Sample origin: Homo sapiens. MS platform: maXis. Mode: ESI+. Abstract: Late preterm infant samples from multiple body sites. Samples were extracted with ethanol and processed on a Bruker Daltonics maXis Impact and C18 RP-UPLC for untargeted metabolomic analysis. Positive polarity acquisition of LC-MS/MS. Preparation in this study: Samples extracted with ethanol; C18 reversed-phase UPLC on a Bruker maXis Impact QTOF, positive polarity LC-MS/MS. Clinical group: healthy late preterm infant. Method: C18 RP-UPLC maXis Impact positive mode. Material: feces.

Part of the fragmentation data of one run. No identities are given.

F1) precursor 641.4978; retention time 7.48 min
             m/e    Intensity (%)
         85.1038               16
         89.0620               68
        133.0889              100
        177.1164               41
        183.2146               19
        325.2057               94
        326.2090               17
        337.1118               65
        338.1144               14
        428.2801               14

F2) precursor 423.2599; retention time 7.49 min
             m/e    Intensity (%)
        134.9872               11
        152.9982               46
        162.9828               34
        180.9937              100
        181.9972                5
        199.0045               16
        237.0576                5

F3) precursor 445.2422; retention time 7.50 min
             m/e    Intensity (%)
        179.0717                8
        259.0396                6
        315.1038                8
        333.1144                5
        389.1787               12
        443.3442              100
        445.2422               25

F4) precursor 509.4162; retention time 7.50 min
             m/e    Intensity (%)
         71.0881                8
         85.1035               14
         89.0626               64
        133.0890               62
        134.0926                8
        177.1159               20
        296.2001              100
        296.7006               33
        327.2091                7
        441.1656                7

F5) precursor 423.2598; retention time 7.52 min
             m/e    Intensity (%)
        134.9871               11
        152.9982               50
        162.9827               35
        180.9936              100
        181.9968                4
        199.0044               16
        237.0574                4

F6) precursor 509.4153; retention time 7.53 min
             m/e    Intensity (%)
         71.0883                8
         85.1037               18
         89.0621               85
        133.0888              100
        134.0919                8
        177.1159               37
        183.2139                9
        296.1989               70
        296.6998               20
        327.2088                8

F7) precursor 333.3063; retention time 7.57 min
             m/e    Intensity (%)
         71.0890                8
         85.1036               16
         89.0615               35
        105.0358               31
        133.0890                8
        149.0636              100
        150.0649               13
        151.1000               17
        215.0247                6
        240.2717                8

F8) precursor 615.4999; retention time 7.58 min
             m/e    Intensity (%)
         85.1032                7
         89.0621               51
        133.0886              100
        177.1159               45
        183.2144               18
        221.1430               11
        271.2686               10
        415.2620               17
        597.4691               21
        598.4709                8

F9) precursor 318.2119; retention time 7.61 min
             m/e    Intensity (%)
        105.0358               21
        149.0625               55
        150.0650               44
        181.0414               23
        207.0577               33
        227.1091               25
        233.0720               18
        251.0855               50
        277.0997               34
        318.2129              100

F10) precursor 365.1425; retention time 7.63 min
             m/e    Intensity (%)
        105.0366                6
        142.9413                5
        215.0260                7
        233.0723                5
        251.0833                7
        277.1009                5
        362.2358                7
        362.7438               14
        363.2400                5
        365.1422              100

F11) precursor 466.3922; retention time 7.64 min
             m/e    Intensity (%)
         71.0883                7
         85.1038               22
         89.0624              100
        107.0727                5
        133.0884               80
        134.0900                6
        177.1149               28
        183.2147                6
        239.1524                8
        283.1790               17

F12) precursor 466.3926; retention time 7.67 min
             m/e    Intensity (%)
         85.1046               13
         89.0624              100
         90.0651                5
        133.0881               95
        134.0941               10
        177.1151               20
        180.9928                6
        239.1539                8
        283.1825               11
        284.1859                5

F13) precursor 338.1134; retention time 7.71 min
             m/e    Intensity (%)
        105.0380               18
        161.0697               22
        163.0286               18
        207.0572               16
        215.0265               22
        233.0769               13
        251.0844               20
        277.1040               17
        338.1150              100

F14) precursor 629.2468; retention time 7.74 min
             m/e    Intensity (%)
         89.0618                6
        133.0887               12
        177.1157                7
        261.1140               21
        325.2044                6
        409.1335               27
        410.1351                7
        507.2095                9
        508.2113                4
        629.2458              100

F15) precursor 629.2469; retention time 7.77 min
             m/e    Intensity (%)
        133.0884                6
        177.1170                4
        261.1147               27
        262.1160                3
        325.2053                3
        409.1315               25
        410.1363                5
        507.2089               12
        508.2055                4
        629.2473              100

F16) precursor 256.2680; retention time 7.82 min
             m/e    Intensity (%)
         88.0767               10
        102.0916                4
        105.0355                5
        256.2686              100

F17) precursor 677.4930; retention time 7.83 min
             m/e    Intensity (%)
        337.1107               26
        338.1164                5
        365.1419               58
        366.1455               11
        367.1509                1
        677.4930              100

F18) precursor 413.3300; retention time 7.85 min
             m/e    Intensity (%)
        313.2111                6
        331.2197               14
        332.2235                2
        411.3697                2
        413.3313              100

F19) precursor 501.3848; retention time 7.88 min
             m/e    Intensity (%)
        149.0632                1
        261.1145                1
        334.1015                1
        475.1202                1
        499.3842               11
        501.3848              100

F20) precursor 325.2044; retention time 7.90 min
             m/e    Intensity (%)
        184.2097               11
        186.2253              100
        187.2276               15
        197.0128                4
        215.0241                3
        269.1426                5
        325.2041               27

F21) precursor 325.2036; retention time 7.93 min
             m/e    Intensity (%)
        184.2097                9
        186.2248              100
        187.2285               15
        197.0185                5
        215.0261                5
        325.2065               32

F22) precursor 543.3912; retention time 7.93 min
             m/e    Intensity (%)
         89.0606               23
        117.0932               57
        133.0882               37
        175.1342               69
        177.1168               21
        337.1094              100
        371.2473               21
        389.2609               32
        447.2992               35
        505.3498               29

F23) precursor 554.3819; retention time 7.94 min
             m/e    Intensity (%)
        117.0923                2
        175.1372                2
        233.1757                1
        313.2066                1
        331.2166                1
        447.3006                2
        551.3762                3
        551.8738                2
        552.3702                4
        554.3818              100

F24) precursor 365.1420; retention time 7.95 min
             m/e    Intensity (%)
        105.0339                3
        163.0787                3
        197.0163                3
        243.1045                7
        365.1436              100

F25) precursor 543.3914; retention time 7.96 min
             m/e    Intensity (%)
        117.0930               69
        133.0877               36
        175.1378               42
        177.1183               20
        313.2045               26
        337.1101              100
        389.2585               24
        447.2971               47
        505.3370               52
        506.3501               19

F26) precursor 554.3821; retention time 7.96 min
             m/e    Intensity (%)
        117.0938                2
        175.1392                2
        233.1789                2
        331.2110                2
        389.2575                2
        447.3004                2
        505.3423                2
        551.3743                6
        551.8773                3
        554.3817              100

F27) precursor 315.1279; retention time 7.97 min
             m/e    Intensity (%)
        105.0358               34
        106.0378                2
        149.0623              100
        150.0661               10

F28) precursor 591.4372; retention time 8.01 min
             m/e    Intensity (%)
        411.3692              100
        412.3723               33
        413.3771                4
        429.3763                3
        589.4390               40
        591.4451                2

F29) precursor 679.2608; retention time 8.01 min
             m/e    Intensity (%)
        337.1099               42
        338.1134               10
        365.1422              100
        366.1457               27
        367.1491                5
        677.4916               33

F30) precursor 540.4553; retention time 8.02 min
             m/e    Intensity (%)
         89.0605               43
        112.0342               18
        115.0785               27
        133.0886              100
        177.1141               38
        231.1417               25
        244.1543               47
        283.0324               27
        327.2051               85
        339.2277               23

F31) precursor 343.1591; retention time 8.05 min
             m/e    Intensity (%)
        105.0354              100
        106.0396                5
        163.0782               83
        164.0813               11

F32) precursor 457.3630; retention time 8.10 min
             m/e    Intensity (%)
        105.0372               10
        123.1200               10
        149.0615               10
        187.1499               10
        403.3398               10
        421.3586               57
        422.3553               22
        437.3505               20
        439.3613               24
        455.3583              100

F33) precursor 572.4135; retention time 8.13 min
             m/e    Intensity (%)
        117.0933               50
        175.1353               21
        233.1770               13
        261.1130               61
        337.1102              100
        338.1165               13
        365.1433               35
        447.2986               12
        505.3427               14
        563.3924               13

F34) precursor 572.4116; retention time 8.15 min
             m/e    Intensity (%)
        117.0929               49
        175.1362               36
        233.1806               17
        261.1137               72
        337.1093              100
        338.1113               19
        365.1401               27
        389.2560               16
        447.2985               18
        505.3428               17

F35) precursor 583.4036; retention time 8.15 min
             m/e    Intensity (%)
        117.0928                3
        163.0796                1
        175.1341                2
        267.1613                2
        365.1416                2
        389.2585                2
        447.2999                2
        580.3923                3
        581.2925                1
        583.4024              100

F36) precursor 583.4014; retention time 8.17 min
             m/e    Intensity (%)
        117.0924                2
        157.1061                1
        175.1336                2
        267.1590                1
        447.3005                1
        563.3825                1
        580.3857                1
        580.8946                2
        581.3965                1
        583.4020              100

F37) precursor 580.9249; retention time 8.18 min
             m/e    Intensity (%)
        117.0927               52
        175.1363              100
        233.1807               55
        313.2019               34
        331.2135               43
        337.1108               40
        389.2576               49
        447.2986               40
        505.3409               67
        563.3853               35

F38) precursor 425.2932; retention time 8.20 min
             m/e    Intensity (%)
        152.9975                6
        162.9827                4
        180.9926               15
        187.1522                2
        199.0037                3
        215.0329                2
        365.1381                3
        425.2941              100

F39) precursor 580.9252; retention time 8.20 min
             m/e    Intensity (%)
         81.0338               31
        117.0921              100
        175.1344               73
        233.1771               36
        267.1530               33
        313.2033               30
        337.1093               36
        389.2596               43
        447.3030               45
        505.3440               53

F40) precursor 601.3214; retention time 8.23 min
             m/e    Intensity (%)
        179.0702               10
        259.0381               13
        315.1012               31
        316.1054                5
        471.1835               10
        499.2511                8
        501.2661                4
        527.2454               13
        545.2568               14
        601.3198              100

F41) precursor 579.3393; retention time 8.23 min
             m/e    Intensity (%)
        180.9922               45
        199.0030               10
        219.0078                7
        235.0032               32
        237.0551                8
        244.9877               19
        262.9987              100
        264.0028                8
        319.0619               16
        449.2025                8

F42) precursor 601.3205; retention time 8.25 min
             m/e    Intensity (%)
        179.0704               15
        259.0381               17
        315.1015               41
        316.1049                6
        471.1824               11
        499.2498               12
        501.2666                5
        527.2458               18
        545.2571               17
        601.3201              100

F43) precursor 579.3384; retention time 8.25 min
             m/e    Intensity (%)
        162.9817                8
        180.9923               45
        199.0026                9
        219.0085                9
        235.0034               36
        237.0552                8
        244.9874               21
        262.9989              100
        264.0019                9
        319.0623               15

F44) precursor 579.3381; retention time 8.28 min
             m/e    Intensity (%)
        162.9818                9
        180.9921               49
        199.0033                9
        216.9926                8
        235.0035               38
        237.0558                8
        244.9880               21
        262.9987              100
        264.0020                9
        319.0618               13

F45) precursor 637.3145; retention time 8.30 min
             m/e    Intensity (%)
        147.1189                8
        337.0283               28
        393.0918               37
        394.0942                6
        525.1880               32
        526.1920                8
        581.2512              100
        582.2544               31
        583.2567                6
        637.3150               37

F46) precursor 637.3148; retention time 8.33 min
             m/e    Intensity (%)
        147.1190                8
        337.0284               30
        393.0918               41
        394.0961                8
        525.1879               34
        526.1917                9
        581.2510              100
        582.2545               32
        583.2585                7
        637.3146               35

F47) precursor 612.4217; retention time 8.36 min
             m/e    Intensity (%)
        117.0914                3
        175.1364                2
        180.9918                2
        269.1368                2
        315.1013                2
        608.8766                3
        609.3555                7
        609.9180                2
        610.3511                3
        612.4228              100

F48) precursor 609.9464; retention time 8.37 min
             m/e    Intensity (%)
        117.0934               26
        133.0885                6
        175.1346               14
        233.1808               11
        283.2676                8
        323.0883               10
        367.1176               11
        401.2913                9
        445.3183               12
        608.3813              100

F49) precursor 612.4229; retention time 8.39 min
             m/e    Intensity (%)
        117.0935                2
        175.1349                1
        209.0606                2
        283.2664                1
        389.2545                1
        447.2993                2
        608.8870                3
        609.3481                5
        610.3467                3
        612.4233              100

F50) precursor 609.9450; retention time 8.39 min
             m/e    Intensity (%)
        117.0925               25
        175.1346               14
        180.9940                9
        389.2578               14
        401.2964               13
        411.1421                8
        417.2373                9
        445.3202               16
        489.3502                9
        608.3808              100

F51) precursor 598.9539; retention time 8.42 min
             m/e    Intensity (%)
        117.0932               60
        133.0892               23
        175.1353               28
        315.0987               17
        365.1443               16
        389.2555               24
        447.3004               28
        505.3435               16
        563.3855               27
        597.3577              100

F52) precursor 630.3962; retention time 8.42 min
             m/e    Intensity (%)
        323.0915                6
        367.1207                6
        411.1450                9
        427.3083                5
        445.3156                7
        489.3480                8
        621.4227                6
        627.4295                8
        628.4194                6
        630.3922              100

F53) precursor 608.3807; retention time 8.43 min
             m/e    Intensity (%)
        117.0906               10
        323.0925                9
        389.2577                9
        445.3165                8
        447.2944                8
        455.1721                7
        489.3452                7
        563.3827               10
        605.4561               13
        608.3804              100

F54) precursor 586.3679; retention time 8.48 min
             m/e    Intensity (%)
        125.0020               10
        323.0898               12
        367.1188               12
        411.1413               11
        445.3194               12
        455.1669               11
        489.3468               16
        533.3750               12
        583.3964               13
        586.3664              100

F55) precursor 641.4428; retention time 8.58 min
             m/e    Intensity (%)
        117.0926                4
        175.1347                2
        325.2026                9
        331.2135                1
        337.1064                6
        338.1122                2
        389.2529                1
        447.2954                2
        563.3911                1
        641.4450              100

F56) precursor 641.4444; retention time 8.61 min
             m/e    Intensity (%)
        117.0915                3
        175.1362                3
        233.1773                2
        325.2038                5
        337.1088                4
        389.2553                2
        447.2962                1
        505.3389                2
        563.3832                1
        641.4448              100

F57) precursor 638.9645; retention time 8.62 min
             m/e    Intensity (%)
        117.0919               70
        175.1354               72
        325.2035              100
        326.2054               28
        337.1100               78
        389.2542               39
        447.2975               40
        505.3372               27
        563.3840               33
        637.4006               34

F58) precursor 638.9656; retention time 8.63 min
             m/e    Intensity (%)
         99.0821               36
        117.0921               92
        175.1347               70
        233.1777               35
        325.2025              100
        337.1072               74
        389.2552               47
        447.2949               42
        505.3403               48
        563.3835               46

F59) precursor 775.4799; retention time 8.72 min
             m/e    Intensity (%)
        141.1662                2
        149.0620                2
        184.0741                3
        772.4633                1
        773.5457                3
        775.4819              100

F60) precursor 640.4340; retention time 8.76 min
             m/e    Intensity (%)
        115.0749                5
        325.2047               23
        326.2070                6
        337.1081               14
        338.1151                3
        637.3688                6
        637.4029                6
        637.9018                4
        638.4010                4
        640.4358              100

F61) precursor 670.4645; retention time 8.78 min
             m/e    Intensity (%)
         99.0835                2
        117.0926                4
        175.1348                3
        325.2010                4
        365.1395                4
        389.2597                1
        447.3020                1
        667.4581                2
        667.5040                2
        670.4651              100

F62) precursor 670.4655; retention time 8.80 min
             m/e    Intensity (%)
        117.0924                5
        157.1063                1
        175.1344                1
        325.2035                2
        365.1417                2
        389.2564                1
        505.3399                2
        667.4504                2
        667.5132                2
        670.4665              100

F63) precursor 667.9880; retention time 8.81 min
             m/e    Intensity (%)
        117.0936               42
        157.1060               18
        175.1356               39
        186.1259               20
        357.2672               21
        389.2584               18
        505.3399               21
        563.3792               18
        665.4427              100
        666.4470               33

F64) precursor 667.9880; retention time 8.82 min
             m/e    Intensity (%)
        117.0924               56
        175.1349               50
        186.1268               25
        233.1766               27
        389.2532               35
        505.3389               22
        563.3833               29
        621.4280               22
        665.4456              100
        666.4521               40

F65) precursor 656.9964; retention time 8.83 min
             m/e    Intensity (%)
        115.0776               30
        117.0923              100
        175.1354               61
        233.1765               37
        331.2124               28
        389.2562               55
        447.2995               61
        505.3412               47
        563.3821               40
        621.4279               48

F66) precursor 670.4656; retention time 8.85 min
             m/e    Intensity (%)
        117.0924                4
        175.1356                2
        313.2005                1
        389.2557                2
        407.2088                2
        447.2979                2
        505.3386                2
        563.3862                2
        621.4275                2
        670.4658              100

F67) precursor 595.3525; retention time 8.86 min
             m/e    Intensity (%)
        337.1178                7
        367.1183                5
        481.2088                6
        537.2787               20
        538.2808                8
        539.2906               16
        540.2946                6
        592.4175                5
        593.3405               62
        595.3542              100

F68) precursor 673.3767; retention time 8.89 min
             m/e    Intensity (%)
        365.1429                2
        407.2096                6
        669.9611               11
        670.4636              100
        670.9673               77
        671.4666               35
        673.3760               11

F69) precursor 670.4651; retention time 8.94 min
             m/e    Intensity (%)
         97.0657                3
        115.0767                6
        117.0931                4
        283.2656                7
        311.3013                4
        325.1984                3
        365.1421               11
        621.4263                3
        667.4152                4
        670.4630              100

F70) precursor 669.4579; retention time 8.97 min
             m/e    Intensity (%)
        115.0764                7
        283.2614                3
        311.2951                3
        325.2014                7
        365.1403               13
        445.2877                4
        666.4446                7
        667.0934                4
        667.4216                5
        669.4570              100

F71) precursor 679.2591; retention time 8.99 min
             m/e    Intensity (%)
        117.0928                3
        337.1088               49
        338.1104               12
        365.1396              100
        366.1443               24
        367.1507                3

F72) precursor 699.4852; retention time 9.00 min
             m/e    Intensity (%)
        117.0921                4
        175.1341                3
        184.0751                3
        337.1057                2
        389.2557                3
        447.2946                3
        505.3477                2
        621.4185                1
        679.4753                1
        699.4848              100

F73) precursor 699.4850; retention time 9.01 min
             m/e    Intensity (%)
        117.0923                3
        175.1349                2
        184.0729                2
        186.1254                2
        389.2565                2
        447.2963                2
        505.3420                2
        563.3851                2
        621.4235                2
        699.4852              100

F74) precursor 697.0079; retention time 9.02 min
             m/e    Intensity (%)
        117.0930              100
        175.1356               96
        186.1250               52
        233.1761               48
        331.2144               41
        389.2549               66
        447.2968               75
        505.3402               40
        563.3846               67
        621.4235               48

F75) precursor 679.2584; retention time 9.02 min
             m/e    Intensity (%)
         87.0460                3
        108.0869                4
        117.0916                6
        157.1247                3
        175.1347                3
        337.1081               45
        338.1100                9
        365.1396              100
        366.1433               26
        367.1472                4

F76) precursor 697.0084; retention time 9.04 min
             m/e    Intensity (%)
        117.0925              100
        175.1355               89
        186.1267               49
        233.1769               67
        389.2547               84
        447.3002               77
        505.3400               61
        563.3760               45
        621.4241               44
        679.4609               41

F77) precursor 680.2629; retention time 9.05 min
             m/e    Intensity (%)
         87.0459                4
         99.0805                4
        108.0878                5
        117.0921                6
        175.1349                5
        337.1078               45
        338.1118               11
        365.1396              100
        366.1428               23
        367.1460                4

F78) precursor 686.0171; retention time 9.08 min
             m/e    Intensity (%)
        115.0765               50
        117.0917              100
        175.1341               73
        233.1773               35
        389.2550               63
        447.2966               60
        505.3403               51
        563.3828               62
        621.4216               44
        679.4661               35

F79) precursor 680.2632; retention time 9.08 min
             m/e    Intensity (%)
         87.0459                4
        108.0877                6
        117.0909                5
        157.1254                3
        175.1334                4
        337.1078               47
        338.1104               10
        365.1400              100
        366.1434               28
        367.1470                4

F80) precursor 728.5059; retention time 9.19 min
             m/e    Intensity (%)
        175.1351                4
        389.2553                3
        505.3403                4
        724.9714                4
        725.5046               16
        725.8401               17
        726.1759                9
        726.5084                8
        726.8391                3
        728.5054              100

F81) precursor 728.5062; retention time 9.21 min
             m/e    Intensity (%)
        117.0927                5
        175.1347                4
        505.3404                3
        563.3809                3
        679.4626                3
        725.5023                9
        725.8411                8
        726.1722                7
        726.5092                5
        728.5068              100

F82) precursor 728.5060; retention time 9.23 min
             m/e    Intensity (%)
        117.0926                3
        175.1337                4
        389.2538                3
        447.2962                4
        505.3378                2
        725.5060                7
        725.8433                6
        726.1732                6
        726.5071                3
        728.5060              100

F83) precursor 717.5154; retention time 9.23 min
             m/e    Intensity (%)
        117.0917              100
        157.1232               46
        175.1342               96
        233.1773               56
        389.2533               85
        447.2969               79
        505.3370               90
        563.3842               75
        621.4244               65
        679.4711               45

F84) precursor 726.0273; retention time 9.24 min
             m/e    Intensity (%)
        117.0920               81
        175.1352              100
        186.1254               63
        233.1781               65
        389.2535               71
        447.2968               78
        505.3387               68
        563.3792               61
        621.4243               55
        679.4644               58

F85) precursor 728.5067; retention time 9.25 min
             m/e    Intensity (%)
        117.0927                4
        175.1335                3
        389.2546                3
        447.2965                4
        505.3391                3
        563.3823                2
        725.5056                5
        725.8386                6
        726.1733                4
        728.5060              100

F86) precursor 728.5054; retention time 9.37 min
             m/e    Intensity (%)
        115.0751                5
        337.1051                5
        389.2554                4
        725.5044               81
        725.8406               91
        726.1753               64
        726.5048               39
        726.8416               14
        726.9993                5
        728.5039              100

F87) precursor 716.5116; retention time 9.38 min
             m/e    Intensity (%)
        115.0756               20
        117.0922               10
        409.2683               11
        447.2959               10
        496.3329                9
        505.3380                9
        713.4828               94
        713.9855              100
        714.4871               41
        714.9849               14

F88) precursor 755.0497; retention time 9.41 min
             m/e    Intensity (%)
        117.0927              100
        157.1219               45
        175.1330               83
        233.1749               50
        389.2538               55
        447.2983               67
        505.3394               53
        563.3799               53
        621.4233               57
        679.4662               40

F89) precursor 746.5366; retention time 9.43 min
             m/e    Intensity (%)
        117.0925              100
        175.1336               97
        233.1752               43
        331.2132               41
        389.2540               69
        447.2969               68
        505.3397               66
        563.3810               57
        621.4242               42
        679.4665               39

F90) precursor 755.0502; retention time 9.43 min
             m/e    Intensity (%)
        117.0919              100
        175.1339               79
        186.1262               65
        233.1757               48
        389.2555               83
        447.2952               68
        505.3394               72
        563.3802               62
        621.4266               46
        679.4675               40

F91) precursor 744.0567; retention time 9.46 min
             m/e    Intensity (%)
        115.0770               42
        117.0916              100
        175.1341               96
        233.1770               63
        389.2543               85
        447.2971              100
        505.3374               65
        563.3821               59
        621.4226               59
        679.4673               43

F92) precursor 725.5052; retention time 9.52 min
             m/e    Intensity (%)
        175.1348                7
        233.1773                8
        380.2511                8
        409.2700                9
        438.2886                7
        467.3141               10
        496.3373               10
        525.3555                7
        679.4630               10
        725.5082              100

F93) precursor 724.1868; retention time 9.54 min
             m/e    Intensity (%)
        117.0930              100
        175.1338               73
        409.2681               54
        438.2935               60
        467.8215               50
        496.3339               53
        525.3578               44
        720.4897               51
        720.9867               78
        721.4965               42

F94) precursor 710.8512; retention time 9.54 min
             m/e    Intensity (%)
        108.0867               16
        115.0766                9
        117.0914               15
        233.1766                8
        337.1077                9
        365.1383              100
        366.1418               42
        367.1436                7
        389.2538                6
        505.3384                6

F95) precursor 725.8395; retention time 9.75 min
             m/e    Intensity (%)
        186.1256                6
        337.1107                5
        380.2471                8
        438.2986                6
        447.2920                5
        467.3154                5
        467.8199                6
        496.3329                7
        621.4189                5
        725.8385              100

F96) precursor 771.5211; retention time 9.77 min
             m/e    Intensity (%)
         87.0458                9
        115.0762                6
        117.0909                6
        157.1221                4
        175.1351                5
        447.2923                5
        505.3335                5
        563.3776                4
        621.4173                5
        771.5229              100

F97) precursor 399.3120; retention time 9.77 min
             m/e    Intensity (%)
        115.9649               11
        133.9758                7
        247.9360                8
        337.1064               10
        399.3090              100

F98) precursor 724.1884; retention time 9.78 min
             m/e    Intensity (%)
        117.0941               57
        175.1342               77
        337.1078              100
        389.2517               66
        409.2741               65
        409.7730               61
        438.2955               82
        467.3101               72
        496.3382               89
        525.3544               58

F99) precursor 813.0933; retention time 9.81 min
             m/e    Intensity (%)
        117.0918               59
        175.1341              100
        186.1256               52
        389.2521               47
        447.2964               79
        505.3418               67
        563.3845               75
        621.4183               79
        679.4643               64
        737.5071               62

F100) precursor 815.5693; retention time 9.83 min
             m/e    Intensity (%)
        117.0919                4
        175.1335                3
        389.2529                4
        447.2973                5
        505.3365                5
        563.3815                4
        621.4195                3
        679.4661                3
        737.5099                3
        815.5690              100
